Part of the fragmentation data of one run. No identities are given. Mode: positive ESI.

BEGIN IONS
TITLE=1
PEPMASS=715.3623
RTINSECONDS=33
129.1023 18
186.1231 16
187.1081 3
199.1108 10
204.1318 10
213.1612 4
227.1019 17
229.1206 3
244.0920 4
261.1545 24
262.1553 4
284.1253 12
315.1659 3
325.1523 4
326.1688 4
342.1290 5
343.1653 3
390.1968 10
412.2214 22
413.2237 7
455.2099 3
469.2380 5
487.2521 100
488.2554 30
489.2651 5
602.2845 6
640.3371 3
715.3634 99
END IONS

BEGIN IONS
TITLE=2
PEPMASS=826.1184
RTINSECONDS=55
146.0603 2
188.0709 26
189.0747 3
205.0975 12
206.1004 1
540.0053 1
622.0280 100
623.0312 15
624.0359 2
END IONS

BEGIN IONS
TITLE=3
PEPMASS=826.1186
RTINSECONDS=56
146.0610 1
188.0711 27
189.0743 4
205.0978 11
206.0991 2
540.0056 2
622.0285 100
623.0322 14
624.0300 3
END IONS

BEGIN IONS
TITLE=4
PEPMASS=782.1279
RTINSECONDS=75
144.0811 100
145.0852 10
161.1074 17
162.1107 2
622.0291 18
623.0268 3
END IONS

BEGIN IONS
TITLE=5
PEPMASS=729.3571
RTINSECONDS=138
124.0871 13
136.0784 9
183.1494 3
227.1138 50
228.1193 6
233.1302 10
235.1187 5
242.1286 7
243.1344 3
261.1238 10
270.1209 3
281.1260 8
338.1398 6
340.1864 3
356.1580 19
357.1620 6
366.1369 3
422.2090 3
469.2459 4
475.2676 4
491.2655 3
503.2493 4
566.2837 11
567.3034 6
626.3338 5
627.3382 4
654.3330 6
729.3563 100
END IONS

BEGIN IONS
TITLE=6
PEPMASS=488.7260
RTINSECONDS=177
70.0665 6
120.0806 100
121.0837 9
129.0654 6
129.1006 4
140.0819 4
141.1017 10
158.0928 4
169.0966 12
173.0540 5
175.1182 9
177.1016 15
191.1170 6
212.1385 3
240.1303 3
244.0919 3
255.1442 29
256.1466 5
272.1707 9
276.1335 8
288.0833 8
326.1814 4
337.1861 4
343.2084 25
344.2093 4
359.1174 4
458.2338 12
459.2352 3
END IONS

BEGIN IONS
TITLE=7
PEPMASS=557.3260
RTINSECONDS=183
72.0820 11
86.0980 8
130.0490 9
147.0760 56
153.1024 9
155.0802 10
169.1341 34
171.1124 58
185.1647 8
197.1279 41
199.1068 92
236.1388 8
243.1323 12
260.1590 56
269.1236 10
270.1815 8
280.1627 19
298.1738 100
299.1774 19
310.2104 18
340.1968 13
368.1904 10
383.2654 15
411.2579 33
412.2592 10
456.2807 18
457.2791 8
557.3256 50
END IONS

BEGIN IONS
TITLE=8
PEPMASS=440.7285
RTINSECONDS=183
70.0664 8
72.0820 4
86.0970 4
129.1022 4
169.1342 8
175.1198 6
181.0973 16
185.0954 7
195.1111 4
199.1063 12
209.0913 14
210.0905 4
213.0856 8
227.1016 6
229.1282 10
231.0963 6
237.1326 6
246.1545 4
254.1595 12
255.1503 4
272.1697 27
273.1722 5
278.1477 6
284.1616 3
326.1821 12
328.1494 4
343.2073 100
344.2080 18
END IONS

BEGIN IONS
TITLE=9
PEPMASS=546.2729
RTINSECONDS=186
86.0968 25
87.0991 2
141.1015 3
169.0969 3
183.1115 5
186.0859 4
201.1224 52
202.1248 5
203.0647 5
203.1370 9
229.1172 37
230.1205 5
231.0596 11
272.1595 4
298.1376 3
315.1270 2
316.1487 5
318.1631 3
326.1336 3
344.1426 100
345.1458 17
346.1482 3
411.2207 4
415.1813 2
429.2317 9
430.2327 3
457.2249 5
546.2716 2
END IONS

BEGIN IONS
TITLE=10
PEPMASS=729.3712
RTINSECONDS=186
184.1073 8
191.1006 7
195.0755 20
201.1236 11
212.1015 62
227.1000 19
229.1195 9
282.1071 7
323.1345 15
324.1206 33
325.1175 9
326.1686 28
341.1427 100
342.1450 20
395.1880 9
412.2175 10
422.1998 7
423.1895 22
425.2400 10
440.2103 89
441.2098 21
511.2845 14
522.2530 8
539.2762 37
540.2779 16
615.3278 10
640.3288 17
729.3713 27
END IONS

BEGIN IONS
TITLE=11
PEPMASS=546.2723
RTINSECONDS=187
86.0968 43
87.1000 2
156.1016 2
183.1111 6
185.0561 3
201.1217 63
202.1252 7
203.0646 8
203.1366 9
229.1165 39
230.1191 5
231.0594 14
272.1584 5
284.1578 3
298.1357 3
300.1514 2
316.1478 4
318.1639 2
326.1313 4
344.1422 100
345.1459 16
346.1491 3
411.2201 5
429.2308 9
430.2354 2
433.1877 2
457.2275 4
546.2727 2
END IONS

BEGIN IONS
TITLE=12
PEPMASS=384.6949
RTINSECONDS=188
70.0668 4
72.0821 7
86.0973 8
88.0397 3
110.0709 44
111.0750 3
127.0493 21
127.0870 3
129.1018 6
141.1004 4
142.0856 4
145.0603 5
156.0756 100
157.0781 8
169.0959 7
169.1303 3
173.0533 5
183.1118 3
185.1635 8
187.1068 10
201.1227 6
213.1581 3
215.1363 9
226.1185 5
237.1326 4
243.1319 9
255.1421 14
366.1731 7
END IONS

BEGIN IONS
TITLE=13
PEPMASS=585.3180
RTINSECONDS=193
86.0967 26
125.0699 3
130.0489 9
147.0754 40
148.0775 3
167.0796 3
171.0748 6
183.1477 9
185.0905 42
186.0939 4
196.0587 15
199.1793 6
211.1422 8
213.0852 85
214.0880 9
243.1307 3
260.1580 44
261.1613 6
298.1729 11
308.1574 10
324.2253 2
326.1682 100
327.1712 18
411.2564 6
439.2508 23
440.2545 6
470.2923 4
585.3184 14
END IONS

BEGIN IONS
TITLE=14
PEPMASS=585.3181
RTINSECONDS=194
70.0661 4
86.0968 34
125.0700 3
130.0491 11
147.0751 45
148.0784 3
167.0799 3
171.0752 7
183.1476 11
185.0905 56
186.0936 5
196.0586 21
199.1789 6
211.1421 10
213.0851 100
214.0878 12
243.1320 3
260.1581 43
261.1606 6
298.1730 12
308.1573 11
326.1682 93
327.1713 17
411.2558 5
439.2505 20
440.2540 5
470.2921 4
585.3182 12
END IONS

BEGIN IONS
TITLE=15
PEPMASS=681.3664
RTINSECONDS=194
141.1012 54
169.0956 100
169.1325 16
197.1266 13
199.1053 13
227.1018 11
240.1324 43
248.1578 10
266.1465 13
268.1624 48
298.1353 15
311.1684 14
311.2039 9
337.1836 48
339.1993 36
341.1774 17
364.2016 10
369.1716 21
416.2460 34
417.2467 9
448.2430 16
480.2778 12
505.2730 24
512.2770 10
532.2869 10
608.2949 10
673.3617 16
681.3702 25
END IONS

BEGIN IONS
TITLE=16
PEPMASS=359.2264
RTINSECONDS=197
70.0660 4
72.0822 1
75.0563 3
84.0811 2
86.0968 62
87.1002 4
110.0707 1
116.0706 4
120.0800 11
129.1010 4
130.0862 1
130.1050 1
136.0738 1
143.1171 100
144.1206 7
171.1122 9
172.1173 2
189.1227 23
190.1263 2
199.1075 1
213.1225 10
214.1262 2
217.1332 2
245.1273 1
341.2165 1
END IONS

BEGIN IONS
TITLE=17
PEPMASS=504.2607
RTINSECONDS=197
72.0824 3
86.0961 5
120.0801 4
127.0860 4
129.1015 2
131.0800 6
132.1006 10
142.0861 9
143.1169 8
159.0755 13
169.0951 4
171.1108 4
173.1276 5
187.1066 100
188.1096 11
201.1220 10
213.1218 2
215.1012 51
215.1358 3
216.1045 8
219.1313 23
220.1350 3
229.1164 5
272.1589 6
286.1372 17
287.1445 2
290.1668 4
373.1683 3
END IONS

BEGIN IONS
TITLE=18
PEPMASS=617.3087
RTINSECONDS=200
86.0964 20
130.0492 17
147.0750 39
185.1642 14
199.0692 9
201.1219 9
217.0815 13
227.0636 17
229.1180 7
242.1486 7
245.0749 100
246.0760 11
260.1582 45
261.1603 6
312.1522 13
330.1649 9
331.9504 7
358.1579 51
359.1626 8
393.9692 11
413.9727 7
415.9719 7
455.9815 14
471.2403 7
475.9869 13
477.9833 32
540.0002 56
558.0090 17
END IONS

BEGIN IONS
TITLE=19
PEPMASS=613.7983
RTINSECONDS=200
86.0968 28
110.0708 17
136.0745 4
156.0759 4
185.0911 6
185.1637 100
186.1662 13
201.1229 7
203.1019 4
211.1177 5
213.1585 62
214.1607 9
229.1163 10
239.1131 19
245.0739 5
270.1178 40
271.1190 5
316.1321 5
317.1062 4
326.2406 4
328.1829 4
371.1647 28
372.1657 5
507.7247 5
508.2262 5
527.2529 10
528.2563 4
613.8035 4
END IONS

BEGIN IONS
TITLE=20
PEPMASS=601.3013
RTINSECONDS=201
86.0961 29
102.0557 16
129.1010 16
136.0729 10
147.0753 17
169.1323 10
171.0735 26
185.1629 100
186.1668 13
197.1271 16
211.1421 18
213.0849 17
213.1569 45
215.1379 10
229.1178 16
231.0941 20
241.0790 20
259.0898 24
270.1444 11
341.1796 12
342.1996 11
345.1737 47
359.1564 16
370.1208 15
374.2104 21
388.1340 18
489.2375 27
490.2412 13
END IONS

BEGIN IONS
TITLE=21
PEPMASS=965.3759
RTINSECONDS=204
184.1079 2
212.1015 16
213.0859 3
230.0748 3
279.0967 3
296.1221 10
297.1248 2
327.1276 3
328.1100 3
330.1435 3
344.1443 3
345.1006 12
376.1483 8
393.1739 100
394.1771 25
395.1757 3
430.1914 6
458.1839 6
460.1290 4
508.2001 14
509.2017 5
555.1987 5
573.2100 14
574.2136 4
784.3027 3
948.3529 4
949.3514 3
965.3760 35
END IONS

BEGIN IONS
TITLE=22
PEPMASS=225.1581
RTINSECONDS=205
70.0660 2
95.0599 1
109.0752 8
110.0835 11
111.0913 76
112.0938 3
123.0909 3
137.1073 5
138.1261 2
168.0866 1
179.1539 3
184.1312 1
207.1453 1
225.1585 100
END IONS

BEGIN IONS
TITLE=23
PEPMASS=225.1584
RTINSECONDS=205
70.0656 3
95.0596 1
109.0752 9
110.0829 13
111.0912 93
112.0941 6
123.0916 2
124.0986 2
137.1063 6
138.1269 3
168.0912 1
179.1540 2
225.1582 100
END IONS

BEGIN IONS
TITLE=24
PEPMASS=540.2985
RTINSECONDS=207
70.0660 7
86.0969 3
102.0548 4
116.0701 13
120.0793 5
129.1021 8
136.0753 6
169.1329 24
183.1107 4
183.1484 4
197.1275 34
198.1287 5
199.1063 27
201.1231 10
215.1382 12
226.1532 4
227.1011 89
228.1044 12
229.1153 4
298.1728 9
308.1588 4
326.1687 100
327.1722 20
397.2417 14
425.2359 25
426.2386 6
441.2302 10
540.2975 11
END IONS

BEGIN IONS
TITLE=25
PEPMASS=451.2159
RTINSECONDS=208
70.0657 1
86.0968 24
103.0547 3
120.0803 100
121.0834 8
129.1015 2
130.0643 3
156.1003 2
157.1328 1
172.0726 1
175.0852 7
183.1127 5
190.0852 4
201.1217 17
202.1267 2
217.0951 4
218.0805 2
223.1070 24
224.1093 3
229.1166 13
230.1184 2
233.0907 1
235.1065 59
236.1100 9
263.1006 7
264.1036 1
303.0920 1
338.1315 2
END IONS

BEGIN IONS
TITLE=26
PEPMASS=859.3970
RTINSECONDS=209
199.1057 8
227.1023 15
239.0876 6
342.1264 80
343.1328 12
359.1551 7
413.1676 8
413.2014 20
441.1958 41
442.1966 9
457.1565 7
510.1788 6
526.2862 5
528.1903 26
529.1926 9
554.2758 11
555.2786 6
599.2611 9
609.2421 6
627.2570 100
628.2600 32
629.2668 7
673.3376 18
674.3369 8
740.3403 39
741.3422 13
742.3470 5
859.3972 22
END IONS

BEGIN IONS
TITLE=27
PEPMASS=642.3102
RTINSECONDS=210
86.0982 15
110.0711 22
116.0704 13
143.1171 100
171.1116 77
183.1471 10
185.1630 22
187.1070 22
199.1054 9
201.1216 19
213.1216 12
213.1590 15
215.1019 17
225.1582 13
229.1156 53
239.1123 22
270.1172 52
270.1791 58
271.1199 9
300.1539 18
328.1853 31
344.1435 13
371.1635 39
372.1665 10
415.1790 17
429.1962 12
457.2263 17
528.2580 16
END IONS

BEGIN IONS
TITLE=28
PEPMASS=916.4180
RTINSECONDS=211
227.1015 12
342.1272 60
343.1311 10
359.1535 5
413.2017 13
441.1950 33
442.1955 8
457.1531 15
458.1841 5
470.1856 8
554.2773 15
556.2209 11
567.1996 13
585.2097 20
586.2139 5
627.2559 14
656.2846 6
666.2681 11
673.3354 19
674.3356 7
684.2784 100
685.2809 34
686.2814 8
740.3366 7
797.3609 56
798.3639 25
799.3665 6
916.4178 65
END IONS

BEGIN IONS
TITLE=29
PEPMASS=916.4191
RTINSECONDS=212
227.1009 22
341.1437 9
342.1282 100
343.1323 18
359.1554 9
413.2009 19
441.1960 60
442.1967 14
457.1532 24
470.1870 10
528.1920 13
554.2775 22
556.2205 12
567.2001 15
585.2101 22
627.2582 42
628.2637 10
666.2653 13
673.3345 20
674.3347 9
684.2794 99
685.2820 43
686.2861 9
740.3433 23
741.3429 8
797.3634 52
798.3671 23
916.4178 67
END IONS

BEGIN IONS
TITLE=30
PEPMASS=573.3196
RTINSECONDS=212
72.0825 4
86.0970 32
127.0488 4
129.1005 5
145.0608 4
171.1489 11
173.0558 8
185.1634 6
187.1430 4
189.1220 6
199.1422 5
201.1217 4
213.0842 4
213.1589 4
227.1013 4
229.1178 4
240.1317 8
258.1435 19
272.1209 7
286.1382 100
287.1409 14
339.2016 6
340.1873 5
357.2110 16
385.2051 32
386.2074 8
456.2710 4
484.2708 7
END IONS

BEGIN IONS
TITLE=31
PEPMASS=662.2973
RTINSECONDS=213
86.0978 12
129.1021 33
136.0750 16
147.0773 7
173.1276 6
182.0840 7
184.1123 6
185.0908 24
201.1225 22
212.1022 20
213.0859 34
215.1386 7
229.1182 13
230.0738 11
270.1062 6
270.1452 8
288.1178 100
289.1203 18
296.1201 10
330.1448 8
358.1629 9
376.1476 10
380.1395 7
393.1736 27
586.2791 7
614.3138 6
621.3237 7
632.3178 10
END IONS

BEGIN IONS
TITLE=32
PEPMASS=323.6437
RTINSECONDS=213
84.0818 4
86.0976 12
88.0395 4
103.0546 6
110.0710 100
111.0745 7
120.0801 44
121.0840 4
129.1015 5
136.0851 7
143.0455 5
165.0751 7
166.0618 6
189.0768 4
190.0612 11
207.0867 5
208.0723 5
212.1165 4
225.0965 14
235.0813 6
236.0663 10
253.0917 17
257.1368 4
262.0936 5
287.0772 7
290.0892 5
305.0865 7
308.0957 26
END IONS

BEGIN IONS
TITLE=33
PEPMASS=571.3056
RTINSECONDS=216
72.0821 6
86.0976 5
125.0702 5
167.0814 7
169.1327 19
171.0757 8
185.0913 66
186.0953 6
196.0590 22
197.1280 22
201.1225 13
213.0855 100
214.0887 10
229.1176 15
229.1532 14
243.1335 28
261.1438 6
284.1585 9
294.1435 13
309.1421 4
312.1533 53
313.1576 10
326.1688 9
413.2009 7
423.1814 5
441.1959 31
442.1985 10
457.2621 9
END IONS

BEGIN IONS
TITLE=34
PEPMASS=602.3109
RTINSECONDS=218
86.0970 17
132.1010 6
142.0854 8
143.1170 8
184.0709 11
185.0553 10
197.1272 13
201.1225 10
202.0814 32
230.0760 100
231.0788 10
242.1484 49
243.1330 32
257.1112 15
260.1591 24
284.1232 10
315.1645 8
325.1512 7
326.1330 8
337.1490 10
343.1594 58
344.1623 9
346.1523 7
360.1846 8
465.2054 5
471.2168 10
493.2025 6
518.7661 6
END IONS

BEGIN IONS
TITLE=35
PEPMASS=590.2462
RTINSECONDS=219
86.0959 12
104.0531 77
105.0559 6
106.0490 4
116.0707 13
120.0806 8
129.1015 4
183.1489 7
185.0544 11
201.1232 9
203.0657 33
204.0685 3
211.1422 5
217.1345 9
227.1009 4
229.1165 10
229.1541 8
231.0602 100
232.0629 9
268.0910 6
300.1906 4
316.0942 3
334.1054 17
362.0994 72
363.0990 12
364.0997 5
447.1919 5
475.1836 6
END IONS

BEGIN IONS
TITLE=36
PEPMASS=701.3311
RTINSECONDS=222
169.1334 100
170.1366 10
197.1276 69
198.1311 9
199.0690 8
201.1227 9
217.0793 10
227.0681 10
229.1158 18
243.1329 43
245.0755 58
261.1426 18
312.1524 8
324.1169 34
326.1697 65
327.1714 14
342.1281 69
343.1317 10
395.1901 25
413.2006 20
423.1846 22
441.1972 40
442.2007 10
457.2638 83
458.2651 25
570.2370 32
571.2443 11
701.3286 19
END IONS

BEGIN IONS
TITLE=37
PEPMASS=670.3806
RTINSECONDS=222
70.0666 14
129.1043 16
171.0783 9
183.1485 85
195.1122 12
203.1381 12
211.1428 42
212.1479 11
226.1553 10
227.1025 10
300.1897 100
301.1950 16
359.1908 41
373.2144 21
373.7154 11
375.1989 11
408.1756 11
421.7406 22
422.2420 11
423.2223 20
520.2725 24
520.7871 15
560.3065 11
648.3716 46
649.3765 17
661.3796 11
661.8771 12
670.3785 10
END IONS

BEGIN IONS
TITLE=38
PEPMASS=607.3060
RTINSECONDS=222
86.0971 19
102.0546 12
120.0804 100
157.1328 89
159.0750 17
177.1009 12
183.1481 34
185.1274 66
187.0705 49
197.1285 19
201.0866 62
205.0964 72
211.1391 11
219.0966 20
233.1648 11
258.1075 18
276.1194 29
306.1425 14
334.1384 59
335.1411 13
359.1678 12
389.2149 17
392.2155 14
405.1739 12
423.1842 43
424.1849 12
518.2591 13
607.3063 11
END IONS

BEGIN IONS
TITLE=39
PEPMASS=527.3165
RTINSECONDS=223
70.0664 14
86.0967 10
129.1019 9
141.0658 15
158.0924 9
159.1125 16
169.0602 15
169.1332 8
183.1485 100
184.1527 12
186.0873 50
187.1044 15
197.1277 9
199.1056 8
201.1224 13
211.1432 49
212.1472 10
229.1159 9
238.1170 12
245.1862 30
255.1465 9
266.1138 10
283.1385 20
284.1260 11
342.2377 64
343.2397 11
396.2223 8
525.2822 12
END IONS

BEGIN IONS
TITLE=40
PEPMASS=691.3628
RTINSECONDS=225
143.1176 42
169.0966 20
181.0959 10
185.1641 9
199.1079 16
209.0913 24
213.1589 10
227.1018 16
252.1333 60
253.1367 9
268.1647 21
280.1275 16
295.1645 18
298.1388 46
299.1394 8
351.2012 100
352.2047 21
369.2116 14
379.1964 60
380.1995 14
381.2485 8
397.2072 42
398.2098 9
482.2945 10
492.2796 16
510.2894 24
511.2935 9
691.3630 36
END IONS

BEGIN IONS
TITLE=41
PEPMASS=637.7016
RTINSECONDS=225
70.0660 8
126.0561 4
136.0755 6
169.1319 17
195.1129 3
197.1277 28
199.1073 4
201.1206 3
213.1216 6
227.1020 5
245.1130 100
246.1147 15
280.1644 5
294.1788 6
296.1982 8
298.1769 11
323.2085 4
369.2504 4
377.2156 11
379.2278 3
380.1450 3
395.2277 6
397.2434 10
427.2491 7
451.2968 5
524.3038 5
635.3677 3
635.8802 4
END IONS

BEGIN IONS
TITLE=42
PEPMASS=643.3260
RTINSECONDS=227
70.0664 6
86.0970 14
136.0752 7
183.1487 48
184.1522 5
185.0546 4
203.0654 7
203.1383 17
204.1418 2
211.1436 42
212.1475 6
213.0871 3
217.0807 3
231.0600 19
300.1909 100
301.1929 18
310.2098 2
316.1489 4
326.1344 3
328.1150 3
344.1437 14
345.1479 3
354.1658 7
380.1434 2
413.2736 4
441.1969 13
442.1998 3
554.2736 3
END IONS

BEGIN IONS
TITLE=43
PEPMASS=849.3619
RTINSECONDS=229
199.0698 6
201.1227 8
216.0974 29
226.0811 8
229.1171 13
244.0920 100
245.0808 13
263.1411 8
312.1545 6
315.1652 6
326.1343 8
343.1600 58
344.1467 30
358.1597 9
455.1765 5
457.2280 5
472.2008 25
473.2012 7
507.2100 7
569.2187 5
587.2288 36
588.2307 12
606.2775 6
672.3157 9
700.3119 25
701.3137 9
846.3948 5
849.3614 20
END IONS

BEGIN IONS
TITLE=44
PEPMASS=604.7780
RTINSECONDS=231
86.0968 7
104.0536 8
116.0703 10
129.1019 8
147.0764 11
150.0575 10
169.1331 56
183.1492 21
197.1284 100
198.1315 8
201.1043 13
211.1443 16
212.1022 11
215.1375 7
229.1003 14
260.1618 10
296.1955 19
297.1913 10
312.1909 40
325.1848 7
342.1827 13
393.2484 19
411.2618 6
464.3227 7
488.2497 8
492.3175 14
601.3350 6
602.3384 6
END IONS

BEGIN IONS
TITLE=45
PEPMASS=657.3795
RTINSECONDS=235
86.0974 8
102.0545 7
136.0753 22
171.1125 20
183.1493 7
199.1064 39
199.1455 7
200.1107 6
201.1212 8
227.1024 35
229.1185 10
231.1703 9
242.1495 9
300.1578 10
310.1376 17
326.1722 40
328.1500 100
329.1537 18
399.2220 36
409.2090 8
425.2371 8
427.2176 81
428.2205 18
498.2909 11
508.2751 8
526.2867 27
527.2909 11
657.3811 45
END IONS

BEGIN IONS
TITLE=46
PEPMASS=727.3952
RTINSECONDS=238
86.0981 16
120.0798 11
133.0617 10
169.1343 10
187.1428 38
190.0806 12
197.1280 27
211.1425 8
215.1399 26
286.1714 15
303.1667 14
324.1179 12
324.1899 25
326.1689 22
404.2102 10
407.2277 100
408.2310 28
409.2044 9
425.2356 64
426.2401 20
439.2555 10
494.2261 10
520.3139 29
521.3168 9
580.7847 16
595.3439 11
724.4199 23
725.4234 9
END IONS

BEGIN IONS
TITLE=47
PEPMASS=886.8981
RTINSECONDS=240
126.0542 28
138.0546 100
139.0581 7
144.0659 14
159.0946 4
168.0656 82
169.0668 7
186.0761 33
188.0706 32
204.0858 96
205.0960 35
214.1201 5
304.1642 11
313.1856 13
366.1394 49
367.1417 10
412.2513 11
516.2662 8
571.2252 5
615.3290 9
616.2615 5
699.3629 5
716.3791 5
776.3507 5
793.3257 7
814.3892 5
883.4156 8
884.4075 5
END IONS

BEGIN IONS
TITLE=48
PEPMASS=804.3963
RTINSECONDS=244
185.0910 9
187.1102 9
198.1230 10
211.1431 8
226.1197 20
245.0775 23
277.1194 16
300.1187 58
326.1728 10
328.1114 10
356.1068 15
358.1830 8
371.1916 10
374.1185 49
375.1178 11
376.1158 9
385.2050 10
391.1970 100
392.2004 18
413.2020 23
459.2126 8
469.1910 14
473.1879 11
487.2008 39
488.2035 14
504.2783 14
586.2717 19
804.4008 39
END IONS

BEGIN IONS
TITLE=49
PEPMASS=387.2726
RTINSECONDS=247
70.0662 4
120.0795 11
136.0760 6
178.1203 21
205.1310 100
206.1338 15
END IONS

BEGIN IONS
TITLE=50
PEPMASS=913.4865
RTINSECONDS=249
169.1330 16
185.1651 16
197.1285 21
213.0884 6
213.1597 19
243.1342 15
261.1446 10
312.1559 12
326.1717 29
327.1762 7
342.2045 7
358.1599 11
413.2013 6
425.2368 9
441.1960 24
457.2646 100
458.2660 22
459.2740 7
554.2787 28
570.2415 7
572.2872 21
573.2979 8
653.3505 29
654.3538 11
782.3904 28
783.3905 13
895.4697 10
913.4863 92
END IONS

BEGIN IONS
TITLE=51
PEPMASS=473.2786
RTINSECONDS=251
70.0666 23
86.0988 15
104.0530 16
116.0712 13
120.0803 24
129.1013 8
153.1014 40
169.1341 5
183.1491 27
184.1532 6
187.0889 7
188.0786 6
201.1055 100
202.1132 6
211.1442 32
215.1412 8
217.1346 8
229.1001 40
230.1013 7
244.1083 9
245.1248 10
263.1411 52
264.1494 7
265.1556 5
342.1855 11
360.1952 54
361.1974 14
473.2760 13
END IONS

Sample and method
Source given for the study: food metagenome
Acquired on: maXis
Study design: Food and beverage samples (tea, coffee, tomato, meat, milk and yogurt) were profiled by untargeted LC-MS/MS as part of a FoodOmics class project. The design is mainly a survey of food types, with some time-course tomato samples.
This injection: method: C18 reversed-phase UHPLC, maXis Impact, positive mode; material: beef; extract: ethanol
Data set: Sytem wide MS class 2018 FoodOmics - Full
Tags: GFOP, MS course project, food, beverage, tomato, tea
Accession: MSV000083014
